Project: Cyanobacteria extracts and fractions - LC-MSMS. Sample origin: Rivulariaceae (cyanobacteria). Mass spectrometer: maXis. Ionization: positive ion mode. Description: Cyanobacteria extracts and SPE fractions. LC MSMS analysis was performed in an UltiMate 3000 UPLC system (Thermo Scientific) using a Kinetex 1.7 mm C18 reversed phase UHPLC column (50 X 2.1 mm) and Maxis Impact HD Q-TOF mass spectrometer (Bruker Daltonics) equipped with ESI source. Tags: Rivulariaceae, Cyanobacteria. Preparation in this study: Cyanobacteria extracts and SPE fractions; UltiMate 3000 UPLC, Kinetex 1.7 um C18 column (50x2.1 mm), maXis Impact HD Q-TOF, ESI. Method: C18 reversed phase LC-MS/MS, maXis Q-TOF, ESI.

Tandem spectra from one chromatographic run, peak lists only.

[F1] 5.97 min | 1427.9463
1427.948; 999 | 1425.912; 115 | 1424.917; 97 | 1423.921; 73
727.458; 35 | 728.458; 28 | 723.469; 24 | 263.186; 20
223.151; 19 | 722.943; 12 | 628.434; 12 | 724.475; 11
183.116; 11 | 610.428; 11 | 495.335; 11 | 307.212; 10
347.243; 10 | 735.479; 10 | 573.351; 10 | 591.412; 10
373.264; 10 | 677.425; 10

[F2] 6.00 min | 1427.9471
1427.945; 999 | 1425.918; 83 | 1424.912; 38 | 1423.921; 31
727.461; 27 | 723.462; 22 | 223.152; 22 | 728.465; 19
724.473; 15 | 263.187; 15 | 165.065; 12 | 183.114; 12
937.581; 11 | 235.189; 9 | 423.310; 8 | 628.392; 7
513.334; 7 | 1199.791; 7 | 313.229; 7 | 347.244; 6
149.109; 6 | 470.330; 6

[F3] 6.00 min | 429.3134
429.314; 999 | 427.333; 854 | 367.179; 65 | 135.092; 64
149.105; 55 | 121.072; 51 | 79.019; 39 | 311.287; 38
107.056; 36 | 93.038; 35 | 95.052; 35

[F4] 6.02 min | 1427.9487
1427.946; 999 | 1425.909; 124 | 727.464; 24 | 263.184; 21
723.466; 20 | 1423.914; 20 | 223.154; 20 | 129.029; 17
1424.947; 17 | 267.219; 17 | 155.082; 15 | 1199.812; 14
513.342; 13 | 724.464; 13 | 245.176; 10 | 215.157; 9
229.138; 9 | 728.460; 9 | 185.108; 8 | 343.210; 8
207.117; 8 | 255.186; 8

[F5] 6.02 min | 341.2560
341.257; 999 | 109.069; 67 | 188.898; 50 | 108.060; 48
151.085; 38 | 135.088; 35

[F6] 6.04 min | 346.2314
91.983; 999 | 219.193; 224 | 135.089; 190 | 237.204; 160
121.072; 156 | 83.051; 121 | 74.954; 116 | 149.107; 115
163.124; 113 | 268.250; 107 | 97.069; 97 | 107.055; 93
95.053; 89 | 97.033; 86 | 109.072; 72 | 81.035; 66
167.121; 60 | 93.037; 58 | 111.051; 54 | 125.068; 52
139.085; 51 | 93.980; 46

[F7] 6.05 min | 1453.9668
223.151; 999 | 713.484; 812 | 263.188; 659 | 183.044; 577
714.488; 376 | 245.175; 338 | 405.292; 313 | 267.219; 308
183.116; 297 | 1451.917; 269 | 695.473; 261 | 95.017; 247
673.435; 242 | 373.266; 239 | 155.083; 235 | 307.216; 222
181.102; 215 | 313.227; 214 | 205.139; 205 | 655.430; 201
209.135; 201 | 1436.965; 198

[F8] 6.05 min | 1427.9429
1427.941; 999 | 1425.911; 71 | 1424.921; 58 | 1423.913; 29
223.150; 24 | 727.464; 20 | 728.487; 14 | 155.083; 13
402.250; 11 | 723.460; 10 | 724.469; 10 | 267.215; 10
715.447; 10 | 423.299; 9 | 725.423; 9 | 161.110; 8
333.187; 8 | 351.285; 8 | 391.277; 7 | 373.263; 7
329.235; 7 | 263.184; 7

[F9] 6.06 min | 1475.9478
1475.950; 999 | 1473.940; 34 | 735.479; 25 | 1472.905; 23
763.455; 19 | 746.466; 17 | 224.152; 13 | 1471.927; 13
1176.953; 12 | 233.098; 12

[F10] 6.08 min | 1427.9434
1427.945; 999 | 727.463; 45 | 723.470; 22 | 1425.938; 20
1424.914; 16 | 728.463; 11 | 1423.910; 10 | 223.152; 8
263.188; 7 | 724.469; 7 | 722.448; 6 | 513.335; 6
729.471; 5

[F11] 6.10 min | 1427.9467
1427.947; 999 | 727.464; 51 | 723.468; 27 | 728.468; 19
1425.919; 11 | 724.462; 9 | 722.455; 9 | 513.340; 7
937.594; 7 | 1423.916; 6 | 1424.941; 6 | 729.469; 6
495.331; 6 | 722.963; 5

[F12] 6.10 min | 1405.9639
223.151; 999 | 705.480; 689 | 143.044; 548 | 263.186; 499
601.408; 433 | 633.436; 370 | 706.483; 304 | 583.400; 294
251.112; 292 | 183.117; 280 | 687.467; 266 | 267.217; 262
619.421; 254 | 405.290; 225 | 569.385; 213 | 339.245; 210
651.449; 201 | 665.464; 183 | 373.264; 183 | 307.214; 183
347.212; 182 | 207.082; 180

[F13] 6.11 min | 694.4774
223.151; 999 | 143.046; 577 | 183.117; 497 | 691.464; 442
147.091; 250 | 692.461; 215 | 251.111; 210 | 263.184; 208
191.122; 205 | 207.083; 193 | 224.153; 177 | 123.051; 162
101.027; 153 | 307.214; 152 | 205.140; 145 | 109.071; 144
135.089; 143 | 129.027; 133 | 107.054; 130 | 165.106; 125
119.057; 123 | 139.087; 119

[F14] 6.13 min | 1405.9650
223.152; 999 | 263.185; 426 | 705.479; 380 | 251.113; 330
143.045; 248 | 307.215; 195 | 321.230; 187 | 706.485; 185
183.115; 183 | 587.396; 174 | 633.434; 152 | 215.144; 148
123.052; 145 | 155.081; 139 | 619.424; 138 | 283.140; 137
651.452; 135 | 405.296; 133 | 207.083; 133 | 551.365; 130
569.383; 129 | 601.407; 129

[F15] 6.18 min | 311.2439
130.974; 999 | 311.243; 511 | 271.182; 370 | 148.987; 367
289.192; 360 | 290.194; 311 | 182.101; 239 | 167.000; 214
191.109; 214 | 173.097; 207 | 98.943; 185 | 112.962; 172
254.171; 156 | 272.183; 124 | 287.182; 116 | 308.205; 114
307.205; 99 | 253.168; 97 | 288.180; 93 | 152.982; 90
293.184; 90 | 192.115; 85

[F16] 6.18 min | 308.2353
191.109; 999 | 182.103; 821 | 308.235; 704 | 173.097; 611
130.974; 610 | 148.987; 398 | 289.192; 368 | 271.180; 265
164.091; 177 | 166.999; 171 | 210.119; 169 | 253.169; 165
112.961; 81 | 290.196; 75 | 98.943; 70 | 287.178; 61
223.031; 48 | 92.988; 44 | 272.182; 41

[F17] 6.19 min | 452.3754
308.235; 999 | 308.737; 434 | 191.109; 156 | 345.221; 143
182.104; 90 | 309.238; 79 | 327.210; 60 | 173.097; 58
210.119; 58 | 373.217; 54

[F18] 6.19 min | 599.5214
311.244; 999 | 308.235; 665 | 308.737; 290 | 312.247; 191
309.238; 68 | 191.109; 54

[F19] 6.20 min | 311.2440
130.974; 999 | 148.987; 794 | 311.243; 585 | 290.195; 463
271.181; 402 | 182.104; 389 | 289.192; 375 | 191.110; 315
166.999; 267 | 98.943; 264 | 253.167; 263 | 272.185; 251
307.208; 189 | 112.961; 165 | 134.968; 149 | 288.177; 135
254.174; 127 | 301.194; 120 | 308.734; 113 | 287.180; 111
291.196; 103 | 173.097; 101

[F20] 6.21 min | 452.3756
308.235; 999 | 308.737; 407 | 191.109; 175 | 345.222; 158
182.103; 95 | 173.097; 87 | 309.238; 79 | 327.209; 70
210.119; 63 | 373.217; 51

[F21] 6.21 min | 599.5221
311.244; 999 | 308.236; 650 | 308.737; 274 | 312.247; 182
309.239; 72 | 191.109; 70 | 182.104; 47

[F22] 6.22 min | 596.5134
311.244; 999 | 308.235; 886 | 308.737; 382 | 312.247; 122
309.238; 79

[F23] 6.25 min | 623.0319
623.031; 999 | 540.004; 834 | 477.985; 291 | 558.014; 261
475.990; 176 | 393.962; 171 | 455.982; 140 | 415.967; 120
413.971; 105 | 541.006; 88 | 331.944; 85 | 351.950; 60
289.930; 55 | 457.978; 44 | 269.922; 39

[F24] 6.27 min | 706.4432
706.443; 999 | 397.147; 250 | 223.152; 198 | 282.153; 156
183.117; 155 | 479.262; 114 | 290.170; 98 | 363.203; 89
256.134; 81 | 337.159; 76 | 564.321; 74 | 155.082; 65
369.187; 64 | 129.027; 61 | 338.181; 61 | 385.216; 57
564.821; 57 | 398.151; 54 | 316.188; 54 | 675.382; 53
332.202; 52 | 693.387; 49

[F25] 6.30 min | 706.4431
706.442; 999 | 397.146; 281 | 183.117; 241 | 223.151; 196
282.154; 174 | 290.169; 122 | 479.263; 119 | 564.323; 105
364.272; 104 | 129.027; 101 | 337.159; 100 | 363.203; 95
256.138; 95 | 155.082; 85 | 369.187; 81 | 421.219; 75
263.185; 73 | 351.175; 66 | 365.118; 66 | 316.185; 65
398.150; 60 | 338.181; 60

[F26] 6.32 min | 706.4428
706.445; 999 | 364.273; 646 | 183.116; 362 | 223.152; 258
397.144; 204 | 703.449; 180 | 702.941; 174 | 380.295; 171
282.151; 159 | 303.168; 151 | 365.278; 139 | 290.171; 128
369.187; 126 | 385.223; 116 | 398.151; 115 | 129.026; 114
139.086; 112 | 275.194; 112 | 316.185; 107 | 107.055; 104
155.080; 101 | 229.200; 101

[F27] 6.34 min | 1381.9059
1381.906; 999 | 1379.895; 10 | 695.440; 7 | 495.327; 7
709.455; 6

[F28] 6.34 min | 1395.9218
1395.922; 999 | 1393.910; 22 | 709.455; 11 | 495.331; 7
710.455; 5 | 1392.899; 5

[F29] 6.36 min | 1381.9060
1381.906; 999 | 1379.891; 17 | 695.436; 10 | 709.456; 6
1097.657; 5 | 495.327; 5

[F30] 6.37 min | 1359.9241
223.152; 999 | 263.185; 663 | 587.394; 553 | 619.420; 457
269.124; 438 | 267.218; 352 | 569.384; 315 | 605.402; 307
637.433; 295 | 373.228; 271 | 251.113; 268 | 405.258; 232
555.366; 230 | 183.116; 219 | 373.266; 212 | 687.462; 201
405.292; 197 | 224.155; 193 | 333.195; 184 | 307.212; 175
319.252; 173 | 181.100; 173

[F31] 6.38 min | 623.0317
623.032; 999 | 540.004; 806 | 477.985; 302 | 558.016; 273
393.964; 193 | 455.984; 162 | 475.989; 157 | 413.970; 129
415.966; 118 | 541.006; 100 | 331.945; 95 | 351.950; 79
289.930; 59 | 457.978; 56 | 395.960; 40

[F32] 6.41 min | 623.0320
623.032; 999 | 540.005; 875 | 477.987; 334 | 558.015; 275
475.989; 171 | 393.964; 160 | 455.982; 159 | 413.970; 107
331.942; 104 | 415.966; 103 | 541.007; 94 | 351.951; 75
289.932; 52 | 457.982; 47

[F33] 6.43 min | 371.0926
284.996; 999 | 266.985; 449 | 299.049; 396 | 268.964; 288
73.010; 232 | 285.997; 170 | 283.017; 133 | 286.995; 120
281.038; 105 | 267.986; 100 | 300.051; 99 | 149.020; 97
167.032; 97 | 303.006; 82 | 355.060; 76 | 369.291; 63
169.012; 60 | 269.966; 59 | 301.047; 52 | 91.024; 52

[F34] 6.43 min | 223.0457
208.993; 999 | 207.014; 878 | 190.980; 703 | 209.994; 122
191.981; 99 | 210.990; 90 | 169.012; 75 | 208.012; 73
192.977; 69 | 132.987; 65 | 151.000; 48 | 73.011; 45
189.001; 43

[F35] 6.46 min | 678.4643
223.151; 999 | 183.116; 626 | 129.027; 330 | 263.185; 264
123.052; 173 | 147.091; 172 | 155.083; 168 | 251.111; 167
224.155; 159 | 161.109; 142 | 165.104; 129 | 107.055; 127
121.073; 126 | 139.085; 115 | 193.065; 115 | 191.122; 113
97.033; 113 | 289.203; 110 | 187.128; 100 | 277.131; 99
211.078; 98 | 569.384; 98

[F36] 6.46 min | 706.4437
706.443; 999 | 183.117; 280 | 397.147; 185 | 223.152; 134
282.153; 128 | 337.160; 119 | 395.202; 94 | 363.202; 88
155.082; 86 | 290.170; 77 | 256.136; 76 | 129.027; 75
139.085; 68 | 121.073; 66 | 564.324; 65 | 107.056; 65
263.186; 64 | 697.437; 62 | 511.259; 61 | 564.826; 59
99.049; 57 | 369.187; 53

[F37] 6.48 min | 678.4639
223.152; 999 | 183.116; 623 | 129.027; 387 | 263.184; 292
149.108; 248 | 147.092; 219 | 163.089; 206 | 193.066; 197
119.055; 182 | 161.108; 177 | 251.110; 171 | 129.064; 163
145.076; 163 | 109.070; 162 | 121.073; 158 | 151.086; 155
125.068; 155 | 123.052; 154 | 163.123; 150 | 224.154; 148
155.084; 145 | 289.202; 144

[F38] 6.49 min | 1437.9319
1437.933; 999 | 751.467; 9 | 709.454; 8 | 495.327; 8

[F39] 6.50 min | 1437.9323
1437.933; 999 | 709.453; 12 | 495.326; 12 | 751.464; 10

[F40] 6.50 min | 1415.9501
1412.917; 999 | 223.151; 883 | 1411.917; 736 | 1413.918; 662
263.185; 549 | 267.216; 392 | 129.027; 380 | 405.293; 267
619.420; 262 | 183.115; 240 | 587.396; 229 | 269.125; 224
637.433; 214 | 569.388; 209 | 339.243; 198 | 321.231; 179
669.455; 166 | 319.253; 166 | 295.213; 165 | 351.281; 165
405.253; 164 | 129.064; 160

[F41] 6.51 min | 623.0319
623.031; 999 | 540.003; 839 | 477.985; 288 | 558.015; 278
475.988; 171 | 455.983; 162 | 393.962; 154 | 415.964; 116
413.971; 111 | 541.006; 96 | 331.944; 94 | 351.950; 74
457.980; 53 | 289.930; 45 | 395.958; 44 | 478.983; 37

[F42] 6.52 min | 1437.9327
1437.932; 999 | 495.325; 14 | 751.463; 13 | 709.458; 12
1377.909; 9 | 1435.912; 7 | 223.151; 7 | 263.185; 6
752.463; 5 | 1434.938; 5

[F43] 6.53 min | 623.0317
623.032; 999 | 540.004; 829 | 477.985; 295 | 558.015; 264
475.989; 179 | 393.963; 171 | 455.983; 163 | 541.007; 99
413.969; 95 | 415.968; 95 | 331.943; 83 | 325.260; 68
351.950; 58 | 289.932; 49 | 457.979; 47 | 353.947; 47
311.177; 39 | 395.961; 39 | 559.016; 38

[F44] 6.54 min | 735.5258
735.526; 999 | 369.290; 9 | 733.474; 7 | 430.253; 5

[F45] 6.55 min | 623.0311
623.032; 999 | 540.004; 802 | 477.985; 289 | 558.015; 267
475.989; 171 | 393.963; 163 | 455.983; 141 | 415.966; 100
413.972; 96 | 541.007; 92 | 331.943; 86 | 351.951; 66
289.930; 49 | 287.934; 43 | 457.978; 40 | 291.926; 37

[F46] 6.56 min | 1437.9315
1437.931; 999 | 495.330; 11 | 709.452; 10 | 223.151; 9
263.183; 7 | 1382.902; 7 | 1381.903; 7 | 1435.907; 6
710.461; 6 | 1377.922; 5

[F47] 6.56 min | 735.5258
735.526; 999 | 733.469; 10 | 376.309; 9 | 732.469; 6

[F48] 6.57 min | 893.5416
157.025; 999 | 185.023; 964 | 249.080; 737 | 96.997; 599
101.028; 262 | 223.151; 238 | 249.169; 226 | 183.116; 196
199.040; 182 | 161.057; 170 | 250.083; 132 | 116.989; 130
647.414; 105 | 158.029; 105 | 629.403; 98 | 129.028; 98
186.025; 93 | 427.241; 91 | 581.386; 88 | 631.424; 87
681.459; 86 | 155.082; 85

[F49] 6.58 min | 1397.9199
1397.919; 999 | 1395.921; 970 | 1394.909; 51

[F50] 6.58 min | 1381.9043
1381.905; 999 | 1379.893; 408 | 1378.913; 84 | 1377.910; 42

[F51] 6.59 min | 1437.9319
1437.932; 999 | 155.044; 23 | 1435.923; 21 | 1382.918; 20
751.466; 19 | 1381.905; 12 | 1433.906; 10 | 1435.820; 9
223.154; 9 | 353.255; 9 | 709.455; 9 | 263.186; 8
1153.685; 7 | 1377.900; 7 | 327.128; 7 | 1107.701; 7
1383.911; 6 | 1379.890; 6 | 496.329; 6 | 183.116; 5
293.132; 5

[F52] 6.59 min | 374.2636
91.984; 999 | 247.226; 278 | 135.090; 236 | 149.109; 174
265.237; 168 | 95.054; 121 | 331.206; 118 | 107.980; 111
121.073; 104 | 139.084; 101 | 313.192; 97 | 107.055; 87
109.070; 86 | 111.086; 82 | 97.069; 81 | 125.068; 80
332.206; 75 | 163.125; 71 | 97.033; 70 | 356.255; 68
74.955; 65 | 205.177; 64

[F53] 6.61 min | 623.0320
623.032; 999 | 540.004; 763 | 477.986; 259 | 558.014; 250
393.964; 158 | 475.989; 151 | 455.984; 144 | 415.967; 109
413.971; 98 | 541.007; 86 | 331.944; 82 | 351.951; 52
289.930; 51 | 457.982; 40

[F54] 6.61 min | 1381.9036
1379.891; 999 | 1381.904; 978 | 1378.915; 188 | 1377.910; 105
223.148; 58

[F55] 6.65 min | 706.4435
706.442; 999 | 223.152; 492 | 397.146; 312 | 183.116; 302
129.027; 273 | 311.142; 148 | 282.151; 145 | 155.081; 145
377.191; 144 | 290.168; 139 | 263.185; 136 | 369.180; 125
251.114; 117 | 193.065; 109 | 351.176; 107 | 363.202; 102
107.055; 94 | 479.263; 92 | 593.342; 80 | 149.107; 80
187.128; 79 | 398.148; 79

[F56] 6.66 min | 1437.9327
1437.933; 999 | 751.465; 8 | 709.456; 8 | 495.329; 7

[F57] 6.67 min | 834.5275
223.151; 999 | 249.169; 894 | 183.115; 607 | 631.423; 582
613.413; 473 | 101.028; 454 | 155.083; 440 | 563.368; 398
595.400; 359 | 123.052; 357 | 581.380; 351 | 632.423; 338
359.250; 330 | 681.458; 305 | 291.149; 251 | 224.156; 246
341.238; 235 | 545.356; 221 | 159.094; 211 | 614.413; 210
205.139; 207 | 147.092; 205

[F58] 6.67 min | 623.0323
623.032; 999 | 540.004; 875 | 477.986; 304 | 558.016; 271
393.964; 202 | 455.983; 157 | 475.990; 155 | 415.966; 113
413.970; 111 | 541.008; 96 | 331.943; 83 | 351.951; 59
457.979; 46 | 289.929; 43 | 291.925; 39

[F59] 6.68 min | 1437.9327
1437.933; 999 | 709.453; 9 | 751.459; 9 | 495.326; 7
1153.698; 5

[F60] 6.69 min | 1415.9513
223.151; 999 | 263.186; 616 | 129.027; 503 | 183.117; 468
619.421; 436 | 1412.930; 424 | 587.394; 319 | 267.217; 318
569.381; 302 | 405.292; 293 | 405.258; 278 | 1411.924; 268
373.266; 238 | 1413.930; 222 | 669.458; 220 | 351.280; 217
373.229; 216 | 307.214; 213 | 191.122; 206 | 365.224; 195
309.158; 190 | 637.433; 189

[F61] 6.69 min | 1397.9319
1395.922; 999 | 1397.922; 631 | 1394.913; 99 | 223.151; 97
263.186; 50 | 183.117; 49 | 1393.908; 47 | 129.027; 46

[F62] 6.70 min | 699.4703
223.152; 999 | 183.116; 937 | 129.027; 630 | 263.186; 299
390.260; 208 | 147.092; 195 | 191.123; 178 | 139.086; 176
245.176; 168 | 129.063; 167 | 109.071; 165 | 99.050; 160
135.090; 157 | 184.119; 154 | 149.108; 154 | 107.056; 152
97.033; 152 | 224.157; 139 | 145.075; 130 | 155.082; 127
161.109; 127 | 251.112; 127

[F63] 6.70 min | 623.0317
623.032; 999 | 540.004; 693 | 477.986; 251 | 558.015; 243
475.989; 169 | 455.982; 120 | 393.964; 119 | 413.971; 108
415.965; 106 | 541.006; 90 | 331.944; 82 | 457.977; 58
351.951; 51 | 289.932; 39 | 353.947; 35 | 559.017; 33
